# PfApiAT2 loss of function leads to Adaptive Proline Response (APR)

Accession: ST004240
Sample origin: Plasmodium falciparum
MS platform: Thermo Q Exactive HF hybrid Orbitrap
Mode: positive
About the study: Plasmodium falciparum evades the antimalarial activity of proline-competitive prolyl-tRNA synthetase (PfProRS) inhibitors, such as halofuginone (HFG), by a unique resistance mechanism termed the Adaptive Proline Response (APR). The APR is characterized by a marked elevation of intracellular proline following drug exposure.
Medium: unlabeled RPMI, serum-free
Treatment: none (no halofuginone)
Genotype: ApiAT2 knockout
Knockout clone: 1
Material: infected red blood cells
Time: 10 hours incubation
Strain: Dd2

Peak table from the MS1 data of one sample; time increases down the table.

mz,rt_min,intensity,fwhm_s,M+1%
377.044,2.07,1.1e6,2,-
198.149,2.07,1.0e6,2,-
151.148,2.07,1.0e6,2,-
215.164,2.07,9.9e5,2,-
361.138,2.07,9.2e5,2,23
133.101,2.07,9.1e5,2,-
272.221,2.07,9.1e5,2,-
532.384,2.07,8.9e5,2,33
115.076,2.07,8.5e5,3,-
121.101,2.07,8.0e5,3,-
81.070,2.07,7.9e5,2,-
198.076,2.07,7.6e5,2,-
137.096,2.07,7.2e5,3,-
163.148,2.07,6.9e5,2,-
258.206,2.07,6.8e5,2,-
212.092,2.07,6.7e5,3,-
294.242,2.07,6.5e5,2,-
239.200,2.07,6.5e5,2,-
198.052,2.07,6.4e5,2,-
645.291,2.07,6.3e5,2,38
190.957,2.07,6.2e5,2,-
382.294,2.07,6.2e5,2,-
700.571,2.07,6.2e5,2,30
468.389,2.07,6.1e5,2,-
188.957,2.07,6.0e5,2,-
575.502,2.07,6.0e5,2,-
347.159,2.07,5.9e5,3,-
245.138,2.07,5.7e5,2,-
282.204,2.07,5.5e5,2,-
209.117,2.07,5.3e5,3,-
232.190,2.07,5.2e5,2,-
165.164,2.07,4.8e5,2,-
386.326,2.07,4.8e5,2,-
221.190,2.07,4.8e5,2,-
227.127,2.07,4.4e5,5,-
419.351,2.07,4.2e5,2,-
172.169,2.07,4.1e5,2,-
391.149,2.07,4.1e5,2,-
165.127,2.07,4.1e5,3,-
581.238,2.07,4.0e5,3,-
180.174,2.07,4.0e5,2,-
99.080,2.07,3.8e5,2,-
672.409,2.07,3.7e5,1,-
135.080,2.07,3.4e5,5,-
137.132,2.07,3.4e5,2,-
576.410,2.07,3.3e5,2,-
310.237,2.07,3.2e5,2,-
468.212,2.07,3.2e5,2,-
251.200,2.07,3.2e5,3,-
627.533,2.07,3.2e5,2,-
512.415,2.07,3.0e5,2,-
143.106,2.07,3.0e5,3,-
183.174,2.07,3.0e5,3,-
252.195,2.07,3.0e5,2,-
207.174,2.07,2.9e5,2,-
628.383,2.07,2.9e5,2,-
346.273,2.07,2.8e5,3,-
283.117,2.07,2.8e5,3,-
452.393,2.07,2.8e5,2,-
308.258,2.07,2.7e5,2,-
360.060,2.07,2.7e5,1,-
300.289,2.07,3.0e6,2,18
601.518,2.07,2.2e6,3,43
599.503,2.07,1.7e6,2,42
603.534,2.07,1.6e6,3,43
227.211,2.07,1.3e6,2,-
401.340,2.07,1.0e6,2,35
385.346,2.07,1.0e6,2,36
181.158,2.07,9.1e5,3,-
251.164,2.07,8.0e5,4,-
169.122,2.07,7.5e5,3,-
210.185,2.07,7.5e5,2,-
625.518,2.07,7.5e5,2,45
123.117,2.07,6.1e5,2,-
151.111,2.07,5.4e5,3,-
97.101,2.07,5.3e5,3,-
314.305,2.07,5.2e5,2,-
172.133,2.07,5.1e5,4,-
199.169,2.07,5.0e5,3,-
85.065,2.07,4.9e5,3,-
230.174,2.07,4.7e5,2,-
597.487,2.07,4.6e5,2,58
107.070,2.07,4.3e5,19,-
125.096,2.07,4.2e5,4,-
517.366,2.07,3.6e5,2,-
245.174,2.07,3.6e5,2,-
623.502,2.07,3.5e5,2,-
270.242,2.07,3.5e5,2,-
682.560,2.07,3.4e5,2,-
223.169,2.07,3.3e5,3,-
387.303,2.07,3.3e5,2,-
282.242,2.07,3.1e5,2,-
89.060,2.07,3.0e5,4,-
403.357,2.07,3.0e5,1,-
335.221,2.07,3.0e5,3,-
651.533,2.07,2.9e5,3,-
573.486,2.07,2.7e5,2,-
111.117,2.07,2.7e5,2,-
229.143,2.07,2.7e5,5,-
369.351,2.08,1.7e6,4,-
